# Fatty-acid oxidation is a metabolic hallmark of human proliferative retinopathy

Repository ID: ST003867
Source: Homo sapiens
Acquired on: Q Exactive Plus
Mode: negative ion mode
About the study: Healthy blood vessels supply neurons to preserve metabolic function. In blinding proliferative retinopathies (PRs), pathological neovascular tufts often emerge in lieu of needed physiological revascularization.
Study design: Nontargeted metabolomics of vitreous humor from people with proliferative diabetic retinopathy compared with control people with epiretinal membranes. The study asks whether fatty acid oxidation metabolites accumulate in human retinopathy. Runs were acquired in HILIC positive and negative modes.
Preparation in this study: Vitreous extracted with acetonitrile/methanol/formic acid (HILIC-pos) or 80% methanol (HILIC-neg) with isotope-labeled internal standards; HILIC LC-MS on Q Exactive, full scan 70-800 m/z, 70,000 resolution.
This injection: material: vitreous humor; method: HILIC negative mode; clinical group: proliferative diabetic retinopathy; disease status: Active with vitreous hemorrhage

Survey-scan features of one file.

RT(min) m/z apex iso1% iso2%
0.35 146.966 5.1e6 - -
0.36 212.075 1.3e8 11 4
0.36 76.970 2.7e6 - -
0.37 108.996 9.1e6 2 4
0.37 94.981 3.4e6 - -
0.37 90.986 2.1e6 - -
0.39 123.012 2.7e6 3 -
0.39 90.986 2.1e6 - -
0.39 156.013 1.8e6 9 5
0.43 94.981 3.3e6 - -
0.45 76.970 2.5e6 - -
0.51 76.970 2.5e6 - -
0.54 90.986 1.8e6 - -
0.59 90.986 1.8e6 - -
0.61 76.970 2.4e6 - -
0.63 90.986 2.0e6 - -
0.66 76.970 2.3e6 - -
0.70 94.981 3.3e6 - -
0.71 90.986 1.9e6 - -
0.73 76.970 2.5e6 - -
0.73 90.986 1.9e6 - -
0.80 90.986 1.8e6 - -
0.81 94.981 3.3e6 - -
0.81 285.047 1.8e6 - -
0.83 90.986 1.9e6 - -
0.86 90.986 1.9e6 - -
0.87 200.989 3.6e6 - -
0.87 186.974 1.2e7 - -
0.87 172.958 9.0e6 - -
0.87 154.947 3.6e6 - -
0.87 168.963 2.3e6 - -
0.90 76.970 2.4e6 - -
0.90 90.986 1.9e6 - -
0.91 94.981 3.4e6 - -
0.92 76.970 2.4e6 - -
0.94 108.996 8.8e6 - -
0.95 94.981 3.3e6 - -
0.97 90.986 1.9e6 - -
0.98 94.981 3.2e6 - -
0.98 76.970 2.6e6 - -
1.01 90.986 1.8e6 - -
1.02 175.043 4.9e7 6 3
1.02 207.070 1.9e7 7 -
1.02 176.043 2.4e6 19 -
1.03 94.981 3.0e6 - -
1.05 193.054 5.6e6 - -
1.07 285.182 2.1e6 16 -
1.10 225.161 8.2e6 13 -
1.11 141.017 1.4e7 - -
1.13 129.061 2.0e6 - -
1.18 94.981 4.1e6 - -
1.18 154.947 1.9e6 - -
1.18 152.055 1.8e6 12 -
1.19 89.024 2.4e6 - -
1.19 94.981 4.5e6 - -
1.19 76.970 3.4e6 - -
1.22 90.986 2.7e6 - -
1.23 75.009 1.9e6 - -
1.23 89.024 2.9e6 - -
1.24 151.051 2.4e7 - -
1.25 145.014 2.6e6 - -
1.26 90.986 2.7e6 - -
1.27 150.056 3.7e7 9 -
1.27 89.024 3.5e6 - -
1.27 145.014 2.9e6 - -
1.28 129.031 3.5e6 - -
1.28 75.009 2.4e6 - -
1.29 108.996 1.7e7 - -
1.29 129.061 1.4e7 6 -
1.29 76.970 4.7e6 - -
1.29 123.012 3.0e6 3 -
1.29 129.019 2.5e6 6 -
1.30 90.986 3.0e6 - -
1.30 205.036 1.8e6 - -
1.31 76.970 4.9e6 - -
1.31 141.017 7.3e6 - -
1.32 129.031 5.3e6 - -
1.32 90.986 3.4e6 - -
1.32 94.981 6.2e6 - -
1.32 281.055 2.0e6 - -
1.33 161.046 5.3e6 - -
1.33 175.043 3.1e7 - -
1.33 90.986 3.3e6 - -
1.34 89.024 3.9e6 - -
1.34 75.009 3.1e6 - -
1.36 76.970 4.8e6 - -
1.36 90.986 3.1e6 - -
1.37 75.009 2.7e6 - -
1.37 129.031 7.3e6 - -
1.37 121.051 4.5e6 5 -
1.38 112.052 1.1e8 5 -
1.38 89.024 3.9e6 - -
1.38 101.024 2.8e6 - -
1.40 75.009 2.1e6 - -
1.40 245.078 8.9e6 - -
1.40 101.024 3.1e6 - -
1.40 89.024 4.1e6 - -
1.42 163.061 1.8e7 7 -
1.42 165.077 1.5e7 7 1
1.42 129.031 9.2e6 - -
1.43 94.981 3.2e6 - -
1.43 90.986 1.9e6 - -
1.44 101.024 3.1e6 - -
1.44 151.040 2.1e6 10 -
1.45 113.055 3.1e6 - -
1.47 101.024 2.7e6 6 -
1.51 223.082 6.3e6 10 -
1.51 101.024 3.0e6 - -
1.51 94.981 2.0e6 - -
1.51 223.028 2.8e6 - -
1.55 89.024 4.8e6 - -
1.56 101.024 3.1e6 - -
1.56 71.014 2.0e6 - -
1.58 71.014 2.2e6 - -
1.60 101.024 3.3e6 - -
1.61 71.014 2.9e6 - -
1.65 151.061 1.8e7 - -
1.68 243.062 5.8e6 - -
1.68 200.039 4.3e6 - -
1.70 111.020 2.5e6 - -
1.72 111.020 2.1e6 - -
1.73 71.014 4.0e6 - -
1.73 101.024 3.7e6 5 -
1.73 119.035 2.8e6 - -
1.75 89.024 1.3e7 - -
1.76 71.014 5.1e6 - -
1.78 113.024 9.2e6 - -
1.79 101.024 6.4e6 - -
1.79 113.024 9.7e6 - -
1.79 85.029 1.9e6 - -
1.80 71.014 7.2e6 - -
1.80 108.996 2.5e6 - -
1.81 101.024 7.9e6 - -
1.82 89.024 2.1e7 - -
1.83 71.014 7.9e6 - -
1.83 131.035 3.0e6 - -
1.83 181.072 3.2e7 - -
1.83 108.996 2.2e6 - -
1.85 89.024 2.9e7 - -
1.85 113.024 1.6e7 - -
1.88 119.035 1.5e7 - -
1.88 149.046 2.9e6 - -
1.88 182.075 2.3e6 - -
1.89 101.024 1.4e7 - -
1.89 89.024 3.3e7 - -
1.91 89.024 4.1e7 - -
1.91 101.024 1.7e7 - -
1.92 131.035 5.3e6 - -
1.92 95.014 2.0e6 - -
1.93 119.035 2.0e7 - -
1.93 87.009 3.2e6 - -
1.94 131.035 5.9e6 - -
1.95 85.029 5.1e6 - -
1.95 87.009 3.4e6 - -
1.97 87.009 3.5e6 - -
1.97 71.014 1.6e7 - -
1.98 95.014 2.6e6 - -
1.99 131.035 7.0e6 - -
1.99 101.024 2.3e7 - -
1.99 71.014 1.7e7 - -
2.00 359.120 6.8e6 - -
2.00 125.024 1.9e6 - -
2.00 383.065 5.9e6 15 3
2.01 179.056 1.1e8 - -
2.01 113.024 3.4e7 - -
2.01 119.035 2.8e7 - -
2.01 131.035 7.6e6 - -
2.01 85.029 6.1e6 - -
2.02 71.014 1.8e7 4 -
2.02 89.024 5.8e7 4 -
2.02 149.046 5.2e6 6 -
2.02 87.009 4.2e6 - -
2.03 143.035 1.7e7 7 -
2.03 125.024 2.2e6 - -
2.03 114.028 2.0e6 13 -
2.03 101.024 2.5e7 5 -
2.03 161.046 2.3e7 - -
2.03 215.033 1.8e7 - -
2.03 180.060 7.0e6 20 2
2.03 239.077 5.6e6 10 -
2.04 89.024 5.8e7 - -
2.04 71.014 1.8e7 - -
2.04 217.030 5.9e6 - -
2.04 95.014 3.0e6 - -
2.04 401.076 7.2e6 - -
2.04 119.035 2.6e7 - -
2.04 101.024 2.4e7 - -
2.04 367.106 7.2e6 14 -
2.04 366.109 1.9e6 - -
2.07 89.024 5.3e7 - -
2.07 87.009 3.6e6 - -
2.07 95.014 2.6e6 - -
2.08 157.037 3.1e6 - -
2.08 108.996 1.8e6 - -
2.10 85.029 4.0e6 - -
2.12 108.996 2.2e6 - -
2.14 89.024 2.0e7 - -
2.15 119.035 8.7e6 - -
2.17 244.065 3.7e6 - -
2.17 153.031 3.2e6 - -
